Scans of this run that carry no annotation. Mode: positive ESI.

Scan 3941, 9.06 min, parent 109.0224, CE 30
idx,m/e,Relative intensity
1,87.0044,100
2,96.0096,24
3,86.0068,9
4,94.0121,5
5,67.0549,3
6,77.9990,3
7,82.0656,2
8,95.0119,2

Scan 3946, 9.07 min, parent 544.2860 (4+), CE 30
idx,m/e,Relative intensity
1,271.1033,100
2,231.1238,60
3,888.5266,37
4,579.8130,36
5,1001.6115,27
6,677.3624,23
7,1164.6951,23
8,678.3659,20
9,226.1185,20
10,504.2926,19

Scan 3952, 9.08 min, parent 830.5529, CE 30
idx,m/e,Relative intensity
1,750.4937,100
2,613.4436,95
3,500.3564,82
4,751.5015,44
5,654.8987,36
6,676.3760,23
7,501.3613,23
8,614.4469,22
9,401.1674,22
10,401.2859,20

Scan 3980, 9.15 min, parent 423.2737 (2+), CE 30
idx,m/e,Relative intensity
1,89.0601,100
2,133.0859,62
3,177.1120,18
4,102.0677,16
5,87.0446,11
6,80.0550,10
7,124.0807,10
8,155.0987,9
9,131.0701,3
10,111.0727,3

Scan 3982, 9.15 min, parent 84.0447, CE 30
idx,m/e,Relative intensity
1,84.0448,100
2,56.0502,17
3,55.0549,1
4,57.0341,1

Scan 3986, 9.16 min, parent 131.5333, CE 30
idx,m/e,Relative intensity
1,86.0968,100
2,87.0044,10
3,97.0098,9
4,88.0045,6
5,85.0481,5
6,69.0704,3
7,98.0075,2
8,96.0096,2
9,84.0448,2

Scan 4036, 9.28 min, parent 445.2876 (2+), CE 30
idx,m/e,Relative intensity
1,89.0601,100
2,133.0858,62
3,177.1114,15
4,102.0676,13
5,80.0549,11
6,124.0805,10
7,87.0444,9
8,216.1232,4
9,86.0966,4
10,359.0296,4

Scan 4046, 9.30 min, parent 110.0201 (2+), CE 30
idx,m/e,Relative intensity
1,87.0044,100
2,96.0096,26
3,113.9638,21
4,131.9742,20
5,98.5123,16
6,87.5060,5
7,69.0704,5
8,94.0122,4
9,77.9989,4
10,97.0098,4

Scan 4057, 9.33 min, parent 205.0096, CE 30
idx,m/e,Relative intensity
1,149.0232,100
2,57.0706,41
3,177.9989,24
4,131.9935,7
5,159.0044,4
6,150.0266,3
7,167.0338,2

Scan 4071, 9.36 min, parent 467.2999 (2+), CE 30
idx,m/e,Relative intensity
1,89.0601,100
2,133.0859,61
3,102.0676,15
4,177.1119,15
5,80.0551,12
6,87.0447,11
7,155.0993,6
8,124.0807,4
9,146.0937,4
10,73.0291,4

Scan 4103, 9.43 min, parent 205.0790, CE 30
idx,m/e,Relative intensity
1,149.0231,100
2,57.0706,40
3,205.0792,14
4,150.0266,6
5,167.0339,2

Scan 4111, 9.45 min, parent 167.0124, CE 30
idx,m/e,Relative intensity
1,120.0808,100
2,84.9601,36
3,149.0232,20
4,121.0842,16
5,102.9705,10
6,120.9809,7
7,143.9966,5
8,142.9667,4
9,131.0491,4
10,125.9642,4

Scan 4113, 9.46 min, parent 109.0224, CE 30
idx,m/e,Relative intensity
1,87.0044,100
2,96.0096,25
3,86.0068,11
4,67.0548,11
5,94.0122,5
6,81.0703,4
7,77.9990,4
8,82.0656,2
9,95.0119,2

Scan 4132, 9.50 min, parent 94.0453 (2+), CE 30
idx,m/e,Relative intensity
1,71.0296,100
2,80.0348,59
3,82.5375,27
4,91.0546,25
5,71.5300,13
6,59.5217,10
7,80.5353,10
8,53.0393,10
9,91.5427,8
10,105.0446,7

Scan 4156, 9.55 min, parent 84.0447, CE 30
idx,m/e,Relative intensity
1,84.0448,100
2,56.0502,17
3,55.0549,1
4,57.0342,1

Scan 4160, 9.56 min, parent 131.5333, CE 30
idx,m/e,Relative intensity
1,86.0968,100
2,87.0043,12
3,97.0098,12
4,88.0045,7
5,85.0481,6
6,69.0705,3
7,98.0075,3
8,96.0096,3
9,84.0448,2
10,113.9637,2

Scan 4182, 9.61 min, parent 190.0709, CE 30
idx,m/e,Relative intensity
1,149.0231,100
2,167.0551,9
3,150.0264,6
4,167.0341,2
5,121.0283,2

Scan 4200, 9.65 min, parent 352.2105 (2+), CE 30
idx,m/e,Relative intensity
1,206.1176,100
2,149.0598,99
3,123.1167,91
4,245.1514,83
5,216.1231,78
6,202.1067,55
7,74.0969,51
8,184.1336,51
9,81.0705,14
10,324.2138,13

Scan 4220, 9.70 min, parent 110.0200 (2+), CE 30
idx,m/e,Relative intensity
1,87.0044,100
2,96.0096,28
3,113.9637,22
4,131.9741,18
5,98.5123,15
6,87.5060,5
7,69.0704,4
8,97.0098,4
9,94.0122,4
10,86.0068,3

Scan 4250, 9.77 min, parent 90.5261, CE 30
idx,m/e,Relative intensity
1,72.0813,100
2,70.0657,6
3,73.0845,5
4,72.0448,3

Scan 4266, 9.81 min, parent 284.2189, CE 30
idx,m/e,Relative intensity
1,284.2192,100
2,284.2920,9

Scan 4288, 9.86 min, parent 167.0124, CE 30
idx,m/e,Relative intensity
1,120.0808,100
2,84.9601,28
3,121.0841,13
4,149.0231,13
5,102.9704,8
6,120.9808,5
7,142.9668,5
8,143.9965,4
9,131.0490,4
10,126.0547,3

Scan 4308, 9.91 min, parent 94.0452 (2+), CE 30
idx,m/e,Relative intensity
1,71.0296,100
2,80.0348,58
3,82.5375,28
4,91.0545,24
5,71.5301,13
6,59.5217,12
7,53.0393,11
8,68.5270,9
9,80.5354,7
10,105.0450,7

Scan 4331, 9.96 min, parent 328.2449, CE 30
idx,m/e,Relative intensity
1,328.2452,100

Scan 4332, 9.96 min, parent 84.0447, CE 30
idx,m/e,Relative intensity
1,84.0448,100
2,56.0502,19
3,55.0549,1
4,57.0341,1
5,74.0969,1

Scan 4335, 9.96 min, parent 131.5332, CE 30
idx,m/e,Relative intensity
1,86.0968,100
2,87.0043,20
3,97.0097,15
4,88.0045,9
5,85.0481,6
6,96.0095,4
7,98.0074,4
8,69.0704,3
9,84.0448,3
10,113.9636,3

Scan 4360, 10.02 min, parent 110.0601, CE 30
idx,m/e,Relative intensity
1,87.0044,100
2,96.0096,25
3,110.0602,8
4,97.0098,5
5,69.0704,5
6,77.9991,5
7,94.0120,4
8,88.0043,3
9,82.0656,2

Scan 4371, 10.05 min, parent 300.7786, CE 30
idx,m/e,Relative intensity
1,58.0658,100
2,140.1431,52
3,263.7327,11
4,264.2340,5
5,141.1465,5
6,241.0963,4
7,59.0693,4
8,123.1164,3
9,209.1506,2

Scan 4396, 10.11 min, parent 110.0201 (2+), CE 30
idx,m/e,Relative intensity
1,87.0044,100
2,96.0096,34
3,113.9637,23
4,131.9741,20
5,98.5122,15
6,87.5061,6
7,97.0098,5
8,69.0704,4
9,77.9990,3
10,86.0068,3

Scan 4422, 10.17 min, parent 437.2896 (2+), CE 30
idx,m/e,Relative intensity
1,89.0600,100
2,133.0857,54
3,266.2836,40
4,284.2943,18
5,99.0812,17
6,177.1125,17
7,81.0704,15
8,420.2886,8
9,87.0448,7
10,149.0237,6

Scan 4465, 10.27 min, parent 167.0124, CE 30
idx,m/e,Relative intensity
1,120.0808,100
2,84.9601,29
3,121.0842,14
4,149.0232,13
5,102.9705,8
6,120.9809,5
7,142.9667,4
8,143.9967,3
9,131.0492,3
10,127.0501,3

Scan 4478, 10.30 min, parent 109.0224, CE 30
idx,m/e,Relative intensity
1,87.0044,100
2,96.0096,27
3,86.0067,10
4,94.0121,5
5,77.9990,4
6,67.0548,3
7,95.0120,2

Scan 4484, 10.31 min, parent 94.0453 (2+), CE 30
idx,m/e,Relative intensity
1,71.0296,100
2,80.0348,54
3,82.5375,27
4,91.0546,23
5,71.5301,13
6,59.5217,9
7,53.0393,9
8,68.5269,9
9,91.5427,8
10,80.5358,8

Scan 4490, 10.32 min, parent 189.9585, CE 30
idx,m/e,Relative intensity
1,149.0231,100
2,150.0266,3
3,167.0336,2
4,189.9587,2

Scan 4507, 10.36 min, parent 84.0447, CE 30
idx,m/e,Relative intensity
1,84.0448,100
2,56.0502,17

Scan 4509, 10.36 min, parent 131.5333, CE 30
idx,m/e,Relative intensity
1,86.0968,100
2,97.0098,21
3,87.0043,19
4,88.0045,13
5,85.0481,6
6,98.0074,5
7,96.0096,5
8,113.9637,4
9,89.0022,3
10,69.0704,3

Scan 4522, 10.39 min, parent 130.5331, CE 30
idx,m/e,Relative intensity
1,84.0448,100
2,87.0044,30
3,96.0096,10
4,97.0098,9
5,85.0481,5
6,84.0811,5
7,113.9638,4
8,88.0046,4

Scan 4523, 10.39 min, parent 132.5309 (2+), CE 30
idx,m/e,Relative intensity
1,86.0968,100
2,97.0098,12
3,98.0074,9
4,87.1000,7
5,88.0045,7
6,99.5124,6
7,100.5101,5
8,89.0022,5
9,69.0704,3
10,108.5176,3

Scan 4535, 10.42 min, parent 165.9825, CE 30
idx,m/e,Relative intensity
1,120.0808,100
2,84.9601,8
3,142.9667,6
4,149.0230,4
5,131.0491,3
6,102.9704,3
7,121.0842,3

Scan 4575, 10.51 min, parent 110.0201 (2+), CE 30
idx,m/e,Relative intensity
1,87.0044,100
2,96.0096,34
3,113.9637,25
4,131.9741,21
5,98.5122,17
6,87.5059,5
7,97.0097,5
8,69.0705,4
9,86.0068,3
10,77.9990,3

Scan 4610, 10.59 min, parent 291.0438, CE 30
idx,m/e,Relative intensity
1,291.0439,100
2,116.0706,14
3,273.1844,12
4,148.0426,11
5,95.0858,11
6,52.9571,10
7,145.1002,9
8,123.0808,9
9,95.0497,9
10,205.9346,9

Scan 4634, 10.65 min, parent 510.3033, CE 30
idx,m/e,Relative intensity
1,140.0679,100
2,104.1070,3
3,74.0968,2
4,141.0710,2

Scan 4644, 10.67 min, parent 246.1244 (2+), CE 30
idx,m/e,Relative intensity
1,57.0706,100
2,196.0929,97
3,205.0984,79
4,113.0347,65
5,214.1028,42
6,69.0704,40
7,194.9823,38
8,177.0668,21
9,335.1149,18
10,109.1009,17

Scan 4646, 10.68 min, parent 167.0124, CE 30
idx,m/e,Relative intensity
1,120.0808,100
2,84.9601,25
3,121.0841,14
4,149.0232,11
5,102.9705,6
6,120.9809,5
7,142.9667,4
8,131.0489,3
9,143.9966,3
10,125.9638,2

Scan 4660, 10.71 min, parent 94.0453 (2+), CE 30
idx,m/e,Relative intensity
1,71.0296,100
2,80.0348,52
3,82.5375,30
4,91.0545,17
5,71.5300,11
6,53.0393,9
7,59.5217,8
8,80.5355,7
9,91.5427,7
10,72.0283,6

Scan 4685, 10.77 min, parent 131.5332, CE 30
idx,m/e,Relative intensity
1,86.0968,100
2,97.0098,27
3,87.0043,21
4,88.0045,16
5,98.0074,6
6,85.0481,6
7,96.0096,5
8,89.0022,4
9,69.0704,4
10,106.0149,4

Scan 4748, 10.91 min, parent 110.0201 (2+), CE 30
idx,m/e,Relative intensity
1,87.0044,100
2,96.0096,36
3,131.9742,23
4,113.9638,22
5,98.5123,17
6,97.0098,7
7,87.5060,6
8,69.0705,4
9,94.0122,4
10,88.0046,3

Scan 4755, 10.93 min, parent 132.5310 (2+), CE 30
idx,m/e,Relative intensity
1,86.0968,100
2,97.0098,16
3,98.0075,14
4,88.0045,11
5,99.5124,10
6,100.5102,8
7,89.0022,8
8,87.1000,6
9,108.5176,5
10,109.5153,4

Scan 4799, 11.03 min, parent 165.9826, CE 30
idx,m/e,Relative intensity
1,120.0807,100
2,84.9601,7
3,142.9667,6
4,131.0489,4
5,149.0231,3
6,121.0842,3
7,149.0593,2

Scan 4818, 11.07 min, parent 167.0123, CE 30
idx,m/e,Relative intensity
1,120.0808,100
2,84.9601,24
3,121.0842,16
4,149.0232,11
5,102.9704,7
6,142.9667,5
7,131.0490,4
8,120.9809,4
9,143.9966,4
10,125.9642,3

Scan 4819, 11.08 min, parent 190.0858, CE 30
idx,m/e,Relative intensity
1,149.0231,100
2,150.0264,6
3,130.0650,5
4,167.0336,2
5,121.0283,2

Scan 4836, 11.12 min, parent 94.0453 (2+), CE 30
idx,m/e,Relative intensity
1,71.0296,100
2,80.0348,57
3,82.5375,26
4,91.0545,20
5,71.5302,11
6,53.0393,8
7,80.5354,8
8,59.5217,8
9,91.5426,7
10,68.5269,7

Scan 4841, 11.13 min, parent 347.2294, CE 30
idx,m/e,Relative intensity
1,347.2297,100
2,136.0619,2

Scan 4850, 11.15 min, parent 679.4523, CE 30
idx,m/e,Relative intensity
1,178.1224,100
2,179.1259,5

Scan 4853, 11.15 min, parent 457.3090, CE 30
idx,m/e,Relative intensity
1,118.0863,100

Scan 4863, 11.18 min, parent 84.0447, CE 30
idx,m/e,Relative intensity
1,84.0448,100
2,56.0502,17
3,57.0342,1

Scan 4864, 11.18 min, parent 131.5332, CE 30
idx,m/e,Relative intensity
1,86.0968,100
2,97.0098,36
3,88.0045,24
4,87.0044,23
5,98.0074,9
6,85.0481,7
7,89.0022,6
8,96.0096,6
9,106.0149,4
10,115.9641,4

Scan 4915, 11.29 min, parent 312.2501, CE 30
idx,m/e,Relative intensity
1,312.2503,100
2,219.0570,1

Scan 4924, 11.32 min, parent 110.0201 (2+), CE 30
idx,m/e,Relative intensity
1,87.0044,100
2,96.0095,35
3,113.9637,24
4,131.9741,20
5,98.5122,15
6,97.0097,9
7,87.5061,5
8,69.0704,5
9,88.0045,4
10,77.9990,4

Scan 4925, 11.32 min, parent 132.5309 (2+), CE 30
idx,m/e,Relative intensity
1,86.0968,100
2,97.0098,23
3,98.0075,19
4,88.0045,13
5,99.5124,13
6,89.0023,11
7,100.5101,10
8,87.1001,7
9,108.5176,6
10,109.5153,6

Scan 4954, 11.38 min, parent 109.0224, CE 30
idx,m/e,Relative intensity
1,87.0044,100
2,96.0096,29
3,86.0067,10
4,94.0121,6
5,77.9991,4
6,95.0119,3
7,67.0549,2

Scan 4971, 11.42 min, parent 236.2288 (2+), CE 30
idx,m/e,Relative intensity
1,186.1850,100
2,131.0854,92
3,331.3311,55
4,57.0706,28
5,186.6863,26
6,172.9770,25
7,85.0651,18
8,270.2784,15
9,190.9878,11
10,332.3348,10

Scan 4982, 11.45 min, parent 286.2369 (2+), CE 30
idx,m/e,Relative intensity
1,102.0915,100
2,388.3047,79
3,123.1167,38
4,183.0286,32
5,270.2787,31
6,62.0607,27
7,389.3077,19
8,145.0494,14
9,81.0703,13
10,510.4152,12

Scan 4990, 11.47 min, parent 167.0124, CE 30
idx,m/e,Relative intensity
1,120.0808,100
2,84.9601,19
3,121.0841,14
4,149.0230,11
5,102.9705,6
6,142.9667,5
7,120.9807,3
8,131.0490,3
9,127.0500,3
10,127.0387,3

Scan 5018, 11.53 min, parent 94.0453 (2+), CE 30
idx,m/e,Relative intensity
1,71.0296,100
2,80.0348,55
3,82.5375,30
4,91.0545,23
5,71.5301,13
6,59.5217,11
7,53.0393,10
8,80.5353,9
9,54.0346,8
10,105.0448,7

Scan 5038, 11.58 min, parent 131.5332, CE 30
idx,m/e,Relative intensity
1,86.0968,100
2,97.0097,58
3,88.0045,39
4,87.0043,20
5,98.0074,17
6,89.0022,10
7,85.0481,8
8,106.0149,8
9,115.9641,7
10,111.0201,6

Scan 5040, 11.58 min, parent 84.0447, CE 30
idx,m/e,Relative intensity
1,84.0447,100
2,56.0502,18
3,57.0342,1

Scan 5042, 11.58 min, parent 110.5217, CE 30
idx,m/e,Relative intensity
1,87.0043,100
2,96.0095,34
3,97.0097,26
4,69.0704,15
5,88.0045,13
6,106.0149,5
7,68.0500,4
8,55.0549,4
9,77.9991,4
10,83.0608,3

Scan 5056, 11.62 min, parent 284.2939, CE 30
idx,m/e,Relative intensity
1,284.2943,100
2,92.6751,1

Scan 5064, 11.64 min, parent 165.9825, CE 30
idx,m/e,Relative intensity
1,120.0808,100
2,142.9667,6
3,84.9601,5
4,131.0490,4
5,149.0231,2
6,121.0841,2
7,103.0545,2
8,149.0596,2

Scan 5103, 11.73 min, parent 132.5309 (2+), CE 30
idx,m/e,Relative intensity
1,86.0968,100
2,97.0098,42
3,98.0074,33
4,88.0045,27
5,99.5124,23
6,100.5101,20
7,89.0022,19
8,108.5176,9
9,109.5153,7
10,87.1000,6

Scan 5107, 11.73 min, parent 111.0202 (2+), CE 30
idx,m/e,Relative intensity
1,87.0044,100
2,97.0098,54
3,96.0095,36
4,69.0704,26
5,88.0045,24
6,113.9637,22
7,131.9741,20
8,98.5122,19
9,88.5033,16
10,106.0150,11

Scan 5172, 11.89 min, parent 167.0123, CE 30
idx,m/e,Relative intensity
1,120.0808,100
2,121.0842,14
3,84.9601,12
4,149.0232,8
5,142.9667,5
6,102.9704,4
7,131.0491,3
8,127.0394,3
9,126.0550,3
10,149.0598,2

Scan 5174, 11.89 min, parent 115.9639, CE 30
idx,m/e,Relative intensity
1,70.0657,100
2,72.0449,3
3,74.0605,2

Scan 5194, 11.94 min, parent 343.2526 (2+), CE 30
idx,m/e,Relative intensity
1,236.1927,100
2,388.3062,40
3,236.6950,32
4,216.1229,31
5,302.1433,31
6,123.1169,30
7,301.1411,30
8,270.2784,22
9,57.0706,14
10,71.0861,12

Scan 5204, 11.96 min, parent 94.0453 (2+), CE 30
idx,m/e,Relative intensity
1,71.0296,100
2,80.0348,54
3,82.5375,30
4,91.0546,21
5,71.5301,15
6,54.0346,10
7,80.5353,10
8,53.0394,10
9,59.5218,7
10,68.5269,7

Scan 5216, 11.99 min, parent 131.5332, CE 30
idx,m/e,Relative intensity
1,97.0098,100
2,86.0968,86
3,88.0045,57
4,98.0074,25
5,87.0044,23
6,106.0149,17
7,89.0023,14
8,115.9642,12
9,111.0203,9
10,96.0096,8

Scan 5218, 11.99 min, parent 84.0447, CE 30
idx,m/e,Relative intensity
1,84.0448,100
2,56.0502,17
3,57.0342,1

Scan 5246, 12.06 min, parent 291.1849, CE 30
idx,m/e,Relative intensity
1,291.1852,100
2,248.1294,1
3,228.2313,1
4,138.1277,1

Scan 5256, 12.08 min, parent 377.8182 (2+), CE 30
idx,m/e,Relative intensity
1,234.1773,100
2,234.6789,26
3,302.1961,26
4,102.0916,25
5,84.0812,23
6,123.1167,18
7,284.1858,13
8,424.3051,7
9,166.1587,6
10,288.2888,6

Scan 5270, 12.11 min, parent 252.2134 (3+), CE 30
idx,m/e,Relative intensity
1,211.1436,100
2,189.1593,96
3,102.0915,92
4,302.1957,68
5,123.1167,66
6,104.1072,65
7,57.0706,59
8,81.0704,45
9,86.0968,27
10,132.1016,26

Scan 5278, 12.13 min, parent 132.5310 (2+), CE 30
idx,m/e,Relative intensity
1,86.0968,100
2,97.0098,74
3,98.0074,61
4,99.5124,38
5,88.0045,36
6,100.5101,32
7,89.0022,31
8,108.5176,22
9,109.5153,18
10,106.0149,12

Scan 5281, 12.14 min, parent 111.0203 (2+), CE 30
idx,m/e,Relative intensity
1,87.0044,100
2,97.0098,62
3,88.0045,36
4,96.0096,36
5,69.0704,27
6,88.5034,24
7,113.9638,23
8,131.9742,19
9,98.5122,16
10,98.0073,16

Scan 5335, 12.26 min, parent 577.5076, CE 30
idx,m/e,Relative intensity
1,577.5084,100
2,95.0859,2
3,81.0702,1
4,67.0548,1
5,57.0706,1
6,109.1013,1
7,83.0858,1
8,85.1015,1
9,71.0860,1
10,97.1015,1

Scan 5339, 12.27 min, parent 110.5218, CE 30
idx,m/e,Relative intensity
1,87.0044,100
2,97.0098,42
3,96.0096,36
4,88.0045,26
5,69.0704,14
6,106.0150,8
7,55.0550,4
8,94.0121,3
9,77.9992,3
10,68.0501,3

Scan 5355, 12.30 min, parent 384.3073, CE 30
idx,m/e,Relative intensity
1,384.3077,100
2,384.2047,1
3,384.4106,1
4,384.3897,1

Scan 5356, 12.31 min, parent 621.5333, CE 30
idx,m/e,Relative intensity
1,621.5347,100
2,69.0605,4
3,184.0732,2
4,69.0562,2

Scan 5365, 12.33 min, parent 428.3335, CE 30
idx,m/e,Relative intensity
1,428.3342,100
2,428.4564,1
3,428.2123,1

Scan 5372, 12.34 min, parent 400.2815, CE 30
idx,m/e,Relative intensity
1,400.2810,100
2,184.0728,44
3,129.0547,33
4,71.0859,31
5,101.0592,30
6,85.1019,26
7,124.9863,26
8,211.0120,26
9,57.0705,23

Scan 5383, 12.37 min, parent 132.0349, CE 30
idx,m/e,Relative intensity
1,97.0097,100
2,88.0045,58
3,86.0968,57
4,98.0074,45
5,89.0022,25
6,106.0149,16
7,115.9641,15
8,107.0126,8
9,111.0203,7
10,117.9596,6

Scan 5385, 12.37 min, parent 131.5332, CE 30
idx,m/e,Relative intensity
1,97.0097,100
2,88.0045,57
3,86.0968,56
4,98.0074,26
5,87.0043,17
6,106.0149,16
7,89.0022,15
8,115.9641,13
9,111.0201,8
10,96.0097,6

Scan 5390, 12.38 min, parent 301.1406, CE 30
idx,m/e,Relative intensity
1,301.1414,100
2,184.0728,37
3,128.1437,33
4,146.1175,33
5,282.2794,24
6,102.0918,23
7,69.0703,23
8,132.1012,21
9,57.0705,20
10,116.9787,20

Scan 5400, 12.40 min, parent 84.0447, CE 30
idx,m/e,Relative intensity
1,84.0448,100
2,56.0502,16

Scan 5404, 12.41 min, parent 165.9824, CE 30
idx,m/e,Relative intensity
1,120.0808,100
2,142.9667,15
3,131.0490,3
4,165.9827,3
5,121.0839,3
6,149.0597,2

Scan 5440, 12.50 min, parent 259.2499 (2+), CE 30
idx,m/e,Relative intensity
1,57.0706,100
2,259.2462,97
3,73.0289,96
4,212.2365,90
5,214.0713,77
6,256.2627,51
7,71.0861,50
8,200.2012,49
9,203.1065,48
10,72.0450,46

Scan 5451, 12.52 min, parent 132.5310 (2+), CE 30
idx,m/e,Relative intensity
1,97.0098,100
2,98.0074,81
3,86.0968,74
4,99.5124,53
5,88.0046,49
6,100.5101,42
7,89.0023,38
8,108.5176,27
9,109.5153,24
10,106.0149,17

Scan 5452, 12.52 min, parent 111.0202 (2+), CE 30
idx,m/e,Relative intensity
1,87.0044,100
2,97.0097,73
3,88.0045,44
4,96.0096,36
5,113.9636,27
6,88.5033,25
7,69.0704,19
8,98.0073,19
9,131.9741,15
10,115.9642,14

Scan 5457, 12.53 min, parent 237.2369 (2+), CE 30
idx,m/e,Relative intensity
1,131.0854,100
2,172.9771,57
3,132.1016,40
4,57.0706,31
5,256.2627,29
6,71.0861,26
7,190.9877,25
8,200.2007,24
9,83.0496,15
10,143.9744,10

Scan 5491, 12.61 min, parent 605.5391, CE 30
idx,m/e,Relative intensity
1,605.5398,100
2,67.2833,4
3,67.2791,2
4,92.6763,1
5,184.0731,1

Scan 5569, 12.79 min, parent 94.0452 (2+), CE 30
idx,m/e,Relative intensity
1,71.0296,100
2,80.0348,63
3,91.0546,44
4,82.5375,39
5,54.0346,32
6,71.5299,15
7,67.0547,15
8,53.0393,15
9,59.5217,11
10,91.5429,11

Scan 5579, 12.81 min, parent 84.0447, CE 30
idx,m/e,Relative intensity
1,84.0448,100
2,56.0502,17

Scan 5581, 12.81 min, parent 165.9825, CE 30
idx,m/e,Relative intensity
1,120.0808,100
2,142.9668,36
3,165.9827,6
4,131.0490,3
5,121.0842,3

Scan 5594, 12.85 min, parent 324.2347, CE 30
idx,m/e,Relative intensity
1,135.0803,100
2,136.0837,5
3,324.2350,3

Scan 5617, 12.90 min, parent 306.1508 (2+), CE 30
idx,m/e,Relative intensity
1,92.6733,100
2,109.1011,62
3,287.3041,59
4,95.0858,43
5,223.0314,37
6,254.3967,37
7,261.7202,36
8,449.7209,36
9,112.8192,35
10,438.4385,35

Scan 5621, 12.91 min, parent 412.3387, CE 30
idx,m/e,Relative intensity
1,412.3391,100
2,412.4533,1
3,412.2254,1
4,412.4303,1

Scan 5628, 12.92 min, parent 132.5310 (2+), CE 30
idx,m/e,Relative intensity
1,97.0098,100
2,98.0075,77
3,88.0046,56
4,99.5124,56
5,86.0968,51
6,100.5101,45
7,89.0022,44
8,108.5176,30
9,109.5153,25
10,106.0150,17

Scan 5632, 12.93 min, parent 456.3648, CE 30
idx,m/e,Relative intensity
1,456.3654,100
2,50.7079,4
3,184.0729,2
4,50.7052,2

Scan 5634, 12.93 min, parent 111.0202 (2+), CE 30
idx,m/e,Relative intensity
1,97.0098,100
2,87.0044,97
3,88.0045,56
4,96.0096,39
5,88.5033,39
6,113.9637,27
7,69.0705,24
8,115.9642,20
9,106.0148,19
10,131.9739,15

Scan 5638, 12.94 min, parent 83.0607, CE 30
idx,m/e,Relative intensity
1,56.0502,100
2,83.0608,29
3,59.0497,6

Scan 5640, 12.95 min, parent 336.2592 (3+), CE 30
idx,m/e,Relative intensity
1,102.0915,100
2,123.1168,89
3,340.3202,63
4,202.1071,48
5,193.1384,48
6,283.2628,40
7,302.1959,35
8,81.0703,30
9,95.0858,18
10,312.2533,16

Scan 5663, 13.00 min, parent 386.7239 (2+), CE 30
idx,m/e,Relative intensity
1,105.0700,100
2,121.0647,3
3,119.0490,2
4,184.0736,2

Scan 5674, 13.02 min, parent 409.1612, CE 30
idx,m/e,Relative intensity
1,409.1616,100
2,289.1041,1
3,184.0727,1
4,210.1852,1

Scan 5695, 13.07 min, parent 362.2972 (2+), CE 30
idx,m/e,Relative intensity
1,312.2527,100
2,340.3204,98
3,283.2628,86
4,202.1071,67
5,123.1168,55
6,312.7544,42
7,57.0706,36
8,184.1330,35
9,85.0652,34
10,583.4677,25

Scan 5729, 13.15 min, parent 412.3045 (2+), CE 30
idx,m/e,Relative intensity
1,312.2527,100
2,202.1072,85
3,340.3202,66
4,283.2627,60
5,123.1168,57
6,312.7546,39
7,184.1330,36
8,341.2428,24
9,140.1433,21
10,81.0703,21

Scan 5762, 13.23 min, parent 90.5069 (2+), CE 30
idx,m/e,Relative intensity
1,72.0813,100
2,70.0657,5

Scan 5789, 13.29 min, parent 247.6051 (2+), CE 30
idx,m/e,Relative intensity
1,227.0917,100
2,219.1734,59
3,227.5926,41
4,104.1072,38
5,57.0706,27
6,247.6047,22
7,211.0108,22
8,230.1383,12
9,92.6725,12
10,71.0497,11

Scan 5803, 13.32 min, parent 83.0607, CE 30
idx,m/e,Relative intensity
1,56.0502,100
2,83.0608,26
3,55.0548,8
4,59.0500,6

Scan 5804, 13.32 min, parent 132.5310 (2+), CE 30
idx,m/e,Relative intensity
1,97.0097,100
2,98.0074,74
3,88.0045,58
4,99.5124,54
5,89.0022,45
6,100.5101,43
7,86.0967,35
8,108.5176,31
9,109.5153,29
10,115.9641,15

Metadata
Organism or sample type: Mus musculus
Acquired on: Thermo Q Exactive Orbitrap
Material: kidney
Strain: C57BL/6
Method: positive mode
Time: day 21 after surgery
Treatment: unilateral ischemia-reperfusion (UIR)
Data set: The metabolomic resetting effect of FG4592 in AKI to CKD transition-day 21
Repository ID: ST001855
